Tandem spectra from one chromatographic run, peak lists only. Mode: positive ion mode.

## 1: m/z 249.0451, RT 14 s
Ion m/z	rel. int.
147.0130	100.00
119.0186	62.35
131.0179	56.84
173.0285	51.27
161.0286	48.61
129.0033	44.75
155.0185	37.45
143.0189	36.50
101.0078	34.33
149.0297	18.07
159.0134	17.18
137.0260	16.15
171.0139	14.86
149.0143	14.47
113.0085	13.01
185.0291	12.38
177.0228	11.89
145.0345	11.76

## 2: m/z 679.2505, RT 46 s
Ion m/z	rel. int.
365.1352	100.00
337.1040	44.31
366.1392	21.14
338.1108	6.82
367.1410	3.70

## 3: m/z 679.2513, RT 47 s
Ion m/z	rel. int.
365.1350	100.00
337.1032	51.37
366.1383	13.12
338.1044	9.50
367.1393	3.59
339.1134	2.84
337.0508	2.35
369.1139	2.35

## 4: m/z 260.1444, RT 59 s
Ion m/z	rel. int.
171.0848	100.00
180.0899	50.20
217.0736	45.58
118.0463	25.76
144.0614	19.97
127.0504	16.67
199.0640	13.65
125.0953	12.35
162.0780	11.63
235.0827	11.56
181.0569	7.20
143.1043	6.73
151.0668	6.17
218.0770	6.14
145.0163	5.66
191.0588	5.28
135.0569	5.18
127.0064	4.36

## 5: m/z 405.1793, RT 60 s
Ion m/z	rel. int.
217.0737	100.00
245.0681	78.47
199.0627	44.48
235.0834	34.59
263.0790	34.57
181.0519	10.18
227.0585	7.48
218.0792	6.28
341.1616	6.19
264.0858	4.64
236.0860	3.81
149.0552	3.76
200.0658	3.49
246.0699	3.05
191.0587	2.76
129.0197	2.49
141.0221	2.41
247.0540	2.41

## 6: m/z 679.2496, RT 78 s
Ion m/z	rel. int.
365.1349	100.00
337.1027	47.97
366.1376	15.72
338.1045	7.82
367.1429	3.64
243.0995	2.14

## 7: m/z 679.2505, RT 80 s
Ion m/z	rel. int.
365.1342	100.00
337.1041	45.97
366.1394	19.06
338.1093	9.30
367.1394	3.10

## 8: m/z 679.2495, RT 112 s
Ion m/z	rel. int.
365.1345	100.00
337.1025	51.22
366.1350	22.53
338.1041	7.57
467.1850	5.71
367.1400	3.99
483.1563	3.02
339.1124	2.54
468.1871	2.01

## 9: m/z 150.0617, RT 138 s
Ion m/z	rel. int.
105.0337	100.00
95.0495	31.69
77.0393	17.48
106.0385	8.03

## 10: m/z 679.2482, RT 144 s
Ion m/z	rel. int.
365.1335	100.00
337.1036	61.43
366.1361	28.12
367.1455	5.26
338.1040	4.96
622.0212	3.21
337.0293	3.10
185.0786	2.27

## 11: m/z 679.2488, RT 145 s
Ion m/z	rel. int.
365.1350	100.00
337.1027	53.12
366.1363	24.17
338.1059	9.36
367.1341	3.31

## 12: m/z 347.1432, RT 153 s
Ion m/z	rel. int.
185.0789	100.00
153.0530	78.52
211.0750	65.14
154.0604	28.15
125.0581	15.70
186.0817	13.77
225.0896	10.46
251.1041	10.13
212.0783	7.10
170.0571	6.81
253.0789	5.11
139.0372	5.04
260.0834	4.45
209.0947	4.38
155.0663	4.02
247.1099	4.02
257.0967	3.45
231.0796	3.42

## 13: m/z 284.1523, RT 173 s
Ion m/z	rel. int.
265.1396	100.00
284.1541	19.76
266.1408	15.64
105.0698	9.24
247.1312	8.98
167.0669	8.72
205.1198	8.14
282.1350	8.01
105.0329	7.95
207.0977	7.95
215.0242	6.14
198.1470	5.94
165.0873	5.75
147.0792	5.68
119.0886	5.62
131.0865	5.30
123.0796	5.10

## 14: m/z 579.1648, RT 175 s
Ion m/z	rel. int.
579.1648	100.00
337.1026	25.81
267.1554	16.16
181.0490	11.47
323.1449	10.91
267.1185	10.32
283.1502	8.89
365.1308	7.45
265.1006	7.28
338.1031	6.68
265.1380	6.44
366.1359	6.15
297.1663	4.83
237.0719	4.54
281.1343	3.93
365.0899	2.69
325.0877	2.42
321.1299	2.40

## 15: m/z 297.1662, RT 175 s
Ion m/z	rel. int.
297.1656	100.00
181.0474	27.88
295.1174	9.90
279.1626	8.69
125.0588	7.19
295.1555	7.14
197.0099	6.47
143.0897	6.36
145.0522	6.30
219.0148	6.25
139.0717	6.20
123.1181	5.53
279.1224	5.47
115.0394	5.20
178.9983	5.09
109.0633	4.92
123.0800	4.92
105.0332	4.81

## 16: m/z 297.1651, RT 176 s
Ion m/z	rel. int.
297.1649	100.00
181.0475	32.18
279.1571	10.63
295.1448	9.00
135.0787	8.50
261.1560	7.87
153.0562	7.81
216.1182	7.81
219.0162	7.06
215.0165	6.62
202.1087	6.50
105.0325	6.25
81.0721	5.56
197.0089	5.50
191.1171	5.37
110.0286	5.19
149.0584	5.06
99.0447	5.00

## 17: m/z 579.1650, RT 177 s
Ion m/z	rel. int.
579.1657	100.00
337.1022	61.82
265.1384	17.81
267.1157	14.77
283.1487	14.23
323.1472	14.14
365.1364	13.31
267.1545	12.83
338.1040	11.66
265.1014	11.10
181.0500	9.39
281.1343	7.79
297.1653	7.09
295.1481	7.02
237.0720	6.79
321.1267	6.72
365.0849	6.59
239.1214	5.82

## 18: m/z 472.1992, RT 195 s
Ion m/z	rel. int.
472.1985	100.00
454.1880	37.89
455.1906	12.01
171.0892	5.79
265.1064	5.26
275.0782	4.69
233.0772	4.62
181.0470	4.55
265.1375	4.51
390.2233	4.45
251.1223	4.03
408.2350	3.77
409.2400	3.55
426.1917	3.55
261.1088	3.27
225.0981	2.86
391.2260	2.83
456.1844	2.83

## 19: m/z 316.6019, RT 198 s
Ion m/z	rel. int.
149.0583	100.00
105.0331	41.33
150.0616	11.83
159.0783	4.16
106.0360	3.46
249.1078	3.35
187.0742	3.00
167.0698	2.89
151.0376	2.09
95.0486	2.03
229.0375	1.99
153.0929	1.95
181.0500	1.94
265.1410	1.83
146.9980	1.70
214.0149	1.51
151.0698	1.37
219.1004	1.31

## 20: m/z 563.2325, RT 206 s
Ion m/z	rel. int.
319.1037	100.00
301.0932	35.77
263.0777	19.51
267.1534	15.91
320.1087	14.01
245.0680	11.93
321.1280	10.05
563.2305	6.22
302.0955	6.08
247.0922	4.20
337.1031	3.10
299.0917	2.77
317.0647	2.75
305.1359	2.71
285.1283	2.65
261.0403	2.62
227.0580	2.19
264.0817	1.72

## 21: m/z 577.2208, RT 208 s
Ion m/z	rel. int.
577.2222	100.00
267.1549	14.94
337.1021	6.14
307.1502	4.88
317.0677	2.17
365.1308	2.08
265.1391	2.06
167.0692	1.91
445.1803	1.74
338.1016	1.41
442.1719	1.19
261.0380	1.19
261.1065	1.16
263.1228	1.14
479.1594	1.14
291.1196	1.06
321.1272	0.92
319.1038	0.84

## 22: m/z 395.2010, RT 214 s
Ion m/z	rel. int.
395.2005	100.00
393.1859	18.04
263.0786	6.27
245.0675	5.83
133.0994	1.83
193.1581	1.79
227.0567	1.41
167.0686	1.31
211.0895	1.28
109.0995	1.13
137.0954	0.99
137.0570	0.92
215.0916	0.87
264.0799	0.74
246.0695	0.66
379.1989	0.65
125.0619	0.61
123.0757	0.58

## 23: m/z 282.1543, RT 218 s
Ion m/z	rel. int.
107.0482	100.00
133.0628	61.47
147.0781	41.11
145.0642	12.65
108.0521	12.42
161.0938	10.65
98.9740	10.36
187.1090	9.81
225.0399	9.12
116.9855	7.81
177.0030	7.18
158.9949	7.02
207.0313	6.20
121.0635	5.75
134.0672	4.90
132.0559	4.88
105.0700	4.51
159.0792	4.37

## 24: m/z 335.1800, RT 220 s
Ion m/z	rel. int.
335.1790	100.00
149.0566	26.22
215.0185	25.95
230.0665	24.35
105.0323	20.83
150.0617	18.86
285.0625	10.68
267.0534	10.05
317.1678	10.00
197.0104	8.86
178.9989	8.24
181.0437	8.24
333.1686	8.08
145.0977	6.01
163.0239	5.75
137.0587	5.18
319.1492	4.97
107.0453	4.71

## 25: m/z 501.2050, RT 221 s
Ion m/z	rel. int.
499.1878	100.00
501.2033	56.59
285.0603	56.45
291.1145	55.47
233.0759	53.66
295.0458	42.58
313.0568	40.19
267.0538	38.92
293.1289	34.28
215.0189	21.57
197.0095	20.96
293.0999	17.55
292.1203	12.32
178.9989	11.82
291.1533	9.53
273.0708	8.58
105.0323	8.20
149.0575	8.14

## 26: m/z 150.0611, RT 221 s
Ion m/z	rel. int.
105.0342	100.00
95.0487	24.90
77.0390	17.83
106.0375	7.42
96.0523	2.20
150.0611	1.93
78.0416	1.23

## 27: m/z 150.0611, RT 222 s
Ion m/z	rel. int.
105.0343	100.00
95.0486	25.17
77.0389	15.94
106.0378	7.06
96.0527	1.98
150.0608	1.73
78.0426	1.40

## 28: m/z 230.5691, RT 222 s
Ion m/z	rel. int.
215.0201	100.00
105.0335	92.04
197.0099	76.71
149.0578	51.51
178.9993	33.64
160.9901	16.17
95.0486	11.94
216.0233	11.43
106.0360	10.85
163.0244	7.82
150.0615	6.48
77.0389	6.05
198.0143	5.58
119.0010	4.89
181.0378	4.85
145.0170	4.13
180.0025	3.99
56.9683	3.58

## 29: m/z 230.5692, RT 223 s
Ion m/z	rel. int.
105.0331	100.00
215.0200	98.73
197.0107	65.48
149.0574	51.03
179.0004	36.47
160.9885	15.32
95.0497	8.64
106.0371	8.58
216.0238	8.43
77.0388	7.65
163.0261	7.29
198.0133	6.40
150.0608	6.21
181.0368	4.62
56.9683	4.56
119.0014	4.19
100.9906	3.81
117.0011	3.73

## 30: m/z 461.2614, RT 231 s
Ion m/z	rel. int.
233.0764	100.00
249.1429	15.30
234.0794	12.98
89.0603	12.50
133.0834	9.84
161.0974	8.13
261.1017	7.79
139.0715	7.38
193.1191	7.24
247.0834	7.24
257.0735	6.35
221.1320	6.29
197.0064	6.08
459.2545	5.60

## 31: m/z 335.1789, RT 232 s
Ion m/z	rel. int.
335.1800	100.00
149.0568	11.33
150.0624	9.09
333.1655	5.71
221.0791	5.26
106.0363	5.12
215.0218	4.40
105.0322	4.21
181.0462	3.95
197.0090	3.71
333.1198	3.67
317.1687	3.19
319.1511	3.02
151.1096	2.60
191.0570	2.45
179.0657	2.43
135.0788	2.29
235.0957	2.00

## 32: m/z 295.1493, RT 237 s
Ion m/z	rel. int.
295.1488	100.00
107.0482	12.10
215.0186	10.65
293.1670	7.14
276.1949	5.89
151.0740	5.70
178.9980	5.27
135.0808	5.15
175.1100	4.96
131.0798	4.53
147.1166	4.53
147.0816	4.37
153.0850	4.37
123.0792	4.14
137.0961	4.14
133.0644	4.06
259.0811	4.02
293.1393	3.90

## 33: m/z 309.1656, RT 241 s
Ion m/z	rel. int.
309.1633	100.00
307.1526	12.93
243.0889	10.60
265.1741	10.14
261.0986	9.73
109.0627	9.14
156.0768	9.09
201.0480	7.63
123.0787	7.40
157.0997	6.95
145.1000	6.58
105.0712	6.03
133.0999	6.03
119.0848	5.98
107.0819	5.85
135.0800	5.85
147.1160	5.76
125.0613	5.48

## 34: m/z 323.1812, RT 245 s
Ion m/z	rel. int.
323.1785	100.00
321.1637	14.76
305.1665	8.64
321.1299	7.79
149.0572	5.51
109.0635	4.23
95.0859	3.80
107.0491	3.74
135.0847	3.71
105.0696	3.68
181.0476	3.50
109.1003	3.44
131.0456	3.44
121.1024	3.26
123.0790	3.20
147.0803	3.04
125.0967	2.92
306.1987	2.83

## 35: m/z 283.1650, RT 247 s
Ion m/z	rel. int.
107.0479	100.00
263.2077	60.45
211.0724	36.67
281.2205	36.47
235.2168	13.95
133.0617	13.75
197.0551	10.57
215.0228	10.02
133.0964	9.19
165.1380	8.98
264.2133	8.77
147.0773	8.15
152.1263	8.15
217.0712	7.94
175.1098	6.90
107.0862	6.84
265.1396	6.70
121.0610	6.35

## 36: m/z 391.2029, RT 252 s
Ion m/z	rel. int.
389.2479	100.00
391.2068	97.36
227.1258	18.47
389.1920	16.17
245.1345	15.87
235.0915	13.23
185.0797	11.81
217.0755	11.27
125.0959	10.44
373.1831	8.67
375.2072	6.91
171.1016	6.27
333.1590	6.17
107.0847	5.68
165.0907	5.54
251.1209	5.29
191.1045	5.19
135.0749	4.75

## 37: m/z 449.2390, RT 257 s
Ion m/z	rel. int.
227.1243	100.00
245.1357	98.96
139.0745	87.19
447.2287	74.37
167.0683	71.52
189.1085	60.45
335.1772	60.06
125.0969	54.00
151.0749	49.72
447.2002	46.52
433.2518	41.02
123.0786	38.34
411.1988	37.60
153.0901	35.65
111.0802	35.31
171.0988	28.34
265.1016	27.99
151.1081	27.45

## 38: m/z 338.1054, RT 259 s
Ion m/z	rel. int.
336.1841	100.00
335.1795	40.48
338.1061	23.23
197.0048	7.27
165.0874	6.63
119.0843	5.99
219.1309	5.84
161.0931	5.70
167.0676	5.70
135.0788	5.56
255.0465	5.49

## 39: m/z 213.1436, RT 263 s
Ion m/z	rel. int.
105.0323	100.00
149.0581	38.04
95.0481	16.31
77.0392	10.71
106.0372	9.55
105.0686	6.14
150.0616	5.69
133.0995	4.93
91.0530	4.66
135.1145	3.94
93.0685	3.81
137.0877	3.54

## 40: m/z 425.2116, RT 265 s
Ion m/z	rel. int.
425.2111	100.00
423.2310	47.27
423.1972	36.18
209.0784	12.37
143.0675	11.94
227.1264	9.97
422.2171	8.94
125.0956	8.23
153.0861	8.09
121.1006	6.26
189.1256	6.12
163.1072	5.55
139.0737	5.27
149.0618	5.17
199.0891	4.99
261.0983	4.89
141.0893	4.80
180.9904	4.80

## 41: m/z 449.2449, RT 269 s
Ion m/z	rel. int.
449.2458	100.00
447.2325	39.23
447.1953	19.80
335.1821	14.53
433.2507	11.85
161.0977	8.45
393.2203	7.04
135.0786	6.94
165.0892	6.18
133.1031	6.13
431.2065	6.08
227.1234	6.02
251.1215	5.98
349.1942	5.87
107.0860	5.77
151.0709	5.62
153.0856	5.57
125.0968	5.52

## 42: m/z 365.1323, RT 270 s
Ion m/z	rel. int.
365.1310	100.00
363.1757	53.66
363.2095	49.27
178.9972	43.99
197.0087	31.79
307.1816	30.52
215.0237	28.42
123.0806	27.37
247.0877	23.79
151.1103	21.68
149.0188	20.00
121.0621	18.31
269.1001	18.31
159.1167	17.90
105.0320	17.69
153.0933	17.69
258.1016	17.69
249.1429	16.21

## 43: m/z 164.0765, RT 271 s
Ion m/z	rel. int.
105.0336	100.00
95.0483	21.13
77.0390	16.06
106.0375	6.93
78.0423	1.72
96.0527	1.59

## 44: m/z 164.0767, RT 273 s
Ion m/z	rel. int.
105.0338	100.00
95.0483	26.88
77.0389	16.30
106.0387	7.74
96.0521	2.01

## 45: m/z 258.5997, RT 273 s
Ion m/z	rel. int.
105.0325	100.00
163.0728	39.75
215.0202	26.39
197.0100	23.69
106.0361	12.81
178.9991	12.29
160.9913	4.65
95.0490	3.98
164.0739	3.67
211.0261	3.45
123.0781	3.21
216.0263	3.00
130.9976	2.80
133.0182	2.13
191.0562	2.13
198.0148	1.67
165.0789	1.54
123.0442	1.47

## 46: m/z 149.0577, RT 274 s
Ion m/z	rel. int.
105.0341	100.00
95.0488	23.50
149.0583	17.42
77.0375	16.47
106.0375	4.01

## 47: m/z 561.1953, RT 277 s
Ion m/z	rel. int.
323.0760	100.00
341.0877	69.53
313.0921	52.00
295.0810	36.23
215.0190	25.51
197.0094	23.03
342.0891	14.42
261.1043	13.34
324.0819	11.58
321.1639	9.16
314.0951	8.03
178.9993	7.29
323.1808	6.82
277.0718	6.62
323.1429	6.30
296.0856	6.14
515.1876	6.03
160.9893	5.28

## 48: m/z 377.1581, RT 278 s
Ion m/z	rel. int.
258.0983	100.00
215.0199	74.37
197.0101	41.99
295.0790	40.21
105.0326	31.91
313.0915	30.52
178.9996	22.61
197.0795	22.35
209.0679	15.42
375.1690	13.81
149.0594	13.43
206.0873	12.84
160.9870	10.34
191.0581	9.63
296.0826	9.50
153.0940	8.86
277.0722	8.67
121.1007	7.90

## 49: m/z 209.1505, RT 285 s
Ion m/z	rel. int.
105.0333	100.00
149.0574	48.49
193.0715	13.71
169.0730	9.95
95.0493	8.01
167.0645	7.50
77.0388	7.07
93.0687	6.49
109.0623	5.99
106.0356	5.84
107.0839	5.48

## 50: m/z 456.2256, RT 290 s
Ion m/z	rel. int.
456.2248	100.00
267.1175	50.87
211.0911	46.93
245.1357	29.18
189.1100	20.83
453.2788	19.69
125.0937	15.19
453.2465	14.23
209.1160	11.99
454.2805	11.03
153.0897	9.94
107.0858	9.43
268.1233	8.78
261.1076	8.46
171.1002	8.21
135.0793	8.08
212.0936	8.01
453.2053	7.88

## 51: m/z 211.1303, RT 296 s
Ion m/z	rel. int.
105.0334	100.00
149.0568	59.13
95.0472	15.03
150.0604	7.62
106.0359	7.28
91.0529	5.41
81.0705	5.14

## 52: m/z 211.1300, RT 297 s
Ion m/z	rel. int.
105.0329	100.00
149.0578	83.20
95.0491	13.72
105.0678	6.06
81.0691	5.94
106.0377	5.65
119.0839	4.87

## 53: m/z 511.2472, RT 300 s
Ion m/z	rel. int.
511.2470	100.00
509.3066	19.59
509.2744	17.53
508.2883	15.33
145.0993	14.43
189.1110	11.63
125.0963	9.50
247.0811	7.97
261.1139	7.37
209.1139	7.31
133.0993	7.18
245.1407	6.76
149.0950	6.51
267.1172	6.45
387.2021	6.15
127.0726	5.29
193.1174	5.29
127.1085	5.17

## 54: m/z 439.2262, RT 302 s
Ion m/z	rel. int.
439.2264	100.00
437.2485	38.60
436.2689	29.27
437.2146	18.40
149.0939	8.24
95.0827	6.37
227.1270	5.53
93.0702	5.47
123.0790	5.47
125.0943	5.35
137.0590	5.35
233.0801	5.35
149.0555	5.11
263.0759	4.81

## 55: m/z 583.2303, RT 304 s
Ion m/z	rel. int.
583.2289	100.00
523.2108	73.24
463.1860	44.70
201.1261	32.57
403.1726	32.35
524.2121	30.64
581.3542	29.64
581.3033	25.73
343.1466	19.29
267.1530	17.00
464.1913	14.34
143.0826	14.12
580.3525	12.78
558.0089	11.68
159.1128	11.61
404.1735	10.00
95.0507	8.62
261.1057	8.45

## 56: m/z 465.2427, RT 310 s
Ion m/z	rel. int.
465.2398	100.00
149.0583	61.43
463.2599	44.14
149.0192	12.36
105.0332	10.92
245.1392	10.86
249.1067	10.07
261.1063	9.61
227.1237	7.59
203.1284	7.32
145.0982	7.26
233.0736	7.00
139.1096	6.74
351.1678	6.15
150.0609	6.08
381.0915	5.69
215.0172	5.62
393.0795	5.30

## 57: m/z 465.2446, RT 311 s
Ion m/z	rel. int.
149.0566	100.00
465.2423	73.93
463.2584	72.12
463.2254	69.19
462.2541	18.69
233.0760	15.76
107.0867	15.48
151.1097	13.67
259.1556	13.39
249.1445	11.99
177.0860	11.85
107.0479	11.58
245.0685	11.58
263.0763	11.44
137.0931	11.30
147.0833	11.30
153.0894	11.16

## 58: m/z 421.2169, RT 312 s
Ion m/z	rel. int.
419.2367	100.00
233.1119	17.53
211.0875	11.13
247.0842	6.95
234.1137	6.64
162.9747	6.52
165.0906	5.97
419.1582	5.60
233.0672	5.47
107.0838	5.23
125.0945	5.17
418.2570	5.17
180.9909	5.04
245.0659	4.98
305.1658	4.98
181.0824	4.80
251.1195	4.80
149.0614	4.74

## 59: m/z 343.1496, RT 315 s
Ion m/z	rel. int.
163.0733	100.00
105.0328	94.04
240.2273	14.82
106.0336	10.50
205.1190	8.42
95.0847	8.06
209.0566	7.34
245.0685	7.34
261.0958	6.19
224.1078	5.76
215.0227	5.47

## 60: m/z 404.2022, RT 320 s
Ion m/z	rel. int.
105.0687	100.00
121.0630	92.14
93.0707	18.82
119.0470	10.37
111.0371	9.34
147.0612	8.26
129.0532	8.07
267.1181	7.62
85.0282	7.04
106.0747	6.15
79.0542	5.83
99.0427	5.63
105.0294	5.31
122.0684	5.25

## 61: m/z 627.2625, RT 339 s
Ion m/z	rel. int.
624.0293	100.00
627.2649	59.72
227.1232	29.00
457.1725	21.58
439.1580	20.95
453.1741	14.03
213.1105	13.04
263.0775	10.90
625.0297	10.47
542.0052	9.36
625.3223	9.23
471.1830	9.09
623.0229	7.82
228.1302	7.78
624.2988	7.71
440.1630	6.08
301.0922	5.94
458.1712	5.32

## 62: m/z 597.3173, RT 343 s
Ion m/z	rel. int.
597.3189	100.00
409.2157	19.67
595.3380	16.82
437.2091	7.76
211.0913	6.41
227.1233	6.22
410.2205	5.05
387.2352	3.39
125.0944	3.07
189.1106	2.84
123.0783	2.50
397.2185	1.82
415.2309	1.82
438.2139	1.69
183.0981	1.67
594.3242	1.65
171.0982	1.64
337.1010	1.61

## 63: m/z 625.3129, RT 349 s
Ion m/z	rel. int.
622.0223	100.00
623.0254	26.07
625.3132	22.56
540.0007	12.04
437.2101	6.34
477.9832	4.65
558.0107	4.35
475.9882	3.05
393.9654	2.93
415.9680	2.24
455.9825	2.19
541.0023	2.00
211.0910	1.87
331.9500	1.60
413.9719	1.50
438.2131	1.38
351.9570	1.10

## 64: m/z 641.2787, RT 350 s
Ion m/z	rel. int.
641.2789	100.00
453.1747	74.22
227.1254	47.56
471.1839	34.33
263.0769	24.04
454.1793	18.24
415.1599	17.36
639.3362	16.88
335.2151	16.08
337.1025	13.40
245.0716	12.48
189.1077	9.60
228.1264	8.16
638.3594	7.04
472.1909	6.44
301.0926	6.16
125.0973	5.20
337.2302	5.00

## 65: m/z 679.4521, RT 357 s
Ion m/z	rel. int.
365.1318	100.00
337.0997	61.04
679.4518	50.88
366.1351	19.68
367.2036	13.48
338.1024	13.45
365.2293	9.77
365.1897	9.00
335.2171	7.56
677.4285	4.80
437.2107	3.46
363.2049	3.20
367.1461	2.65
368.2085	2.60
677.3275	2.51
366.2234	2.43
491.2192	2.20
385.1722	1.93

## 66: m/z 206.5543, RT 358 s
Ion m/z	rel. int.
105.0336	100.00
197.0097	87.99
179.0017	45.85
150.9822	26.32
95.0481	20.23
160.9901	17.14
168.9934	11.74
117.0000	11.22
106.0356	11.05
184.0008	11.05
198.0150	9.34
161.9955	6.94

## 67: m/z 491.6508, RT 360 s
Ion m/z	rel. int.
334.0921	100.00
149.0574	53.42
105.0325	29.83
475.1017	29.76
335.0949	12.85
371.0763	12.08
215.0196	9.04
389.0868	9.01
476.1046	8.48
285.0605	8.39
197.0096	6.20
267.0506	5.86
150.0609	5.40
345.0603	3.51
178.9989	3.42
372.0793	2.73
273.0728	2.70
106.0358	2.51

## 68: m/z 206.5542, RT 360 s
Ion m/z	rel. int.
197.0091	100.00
105.0338	98.34
178.9975	66.41
160.9895	40.60
95.0485	29.35
77.0387	27.03
106.0353	15.92
150.9830	12.35
168.9906	11.80

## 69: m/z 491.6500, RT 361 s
Ion m/z	rel. int.
334.0923	100.00
149.0574	52.39
105.0325	29.05
475.1020	28.93
335.0956	12.56
371.0763	12.07
215.0195	9.05
389.0860	8.73
476.1053	8.53
285.0606	7.92
197.0095	6.37
267.0496	6.35
150.0611	5.76
178.9992	3.42
345.0602	3.07
273.0736	2.98
336.0907	2.62
106.0359	2.44

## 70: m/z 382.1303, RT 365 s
Ion m/z	rel. int.
382.1307	100.00
149.0562	39.60
193.1195	33.97
145.0995	13.14

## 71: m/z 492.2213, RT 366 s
Ion m/z	rel. int.
334.0922	100.00
149.0574	53.37
105.0324	30.20
475.1026	27.98
371.0764	12.12
215.0197	9.77
335.0950	9.58
389.0862	8.83
285.0604	8.24
476.1044	7.82
197.0099	6.38
267.0507	5.95
150.0613	5.00
179.0001	3.53
345.0601	3.36
336.0903	2.77
273.0739	2.52
372.0798	2.32

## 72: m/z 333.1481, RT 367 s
Ion m/z	rel. int.
149.0576	100.00
105.0325	33.59
215.0197	12.71
150.0607	10.41
197.0096	8.89
179.0000	4.76
106.0358	3.07
285.0607	1.84
160.9889	1.84
267.0507	1.55
216.0243	1.22
95.0481	1.08

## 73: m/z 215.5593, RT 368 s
Ion m/z	rel. int.
197.0081	100.00
105.0327	98.02
178.9988	67.36
160.9882	36.13
77.0386	17.03
95.0485	13.18
56.9677	10.06
198.0158	8.65
106.0359	7.97
116.9985	6.08
161.9890	5.41

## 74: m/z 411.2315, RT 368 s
Ion m/z	rel. int.
411.2304	100.00
149.0574	18.53
409.2458	6.49
105.0321	4.61
133.0629	4.50

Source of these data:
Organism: Homo sapiens
MS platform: maXis
Preparation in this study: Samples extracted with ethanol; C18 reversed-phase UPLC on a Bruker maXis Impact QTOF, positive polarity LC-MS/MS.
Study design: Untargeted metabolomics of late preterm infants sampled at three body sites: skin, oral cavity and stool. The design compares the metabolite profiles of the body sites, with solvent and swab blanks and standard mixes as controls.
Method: C18 RP-UPLC maXis Impact positive mode
Material: skin swab
Clinical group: healthy late preterm infant
Accession: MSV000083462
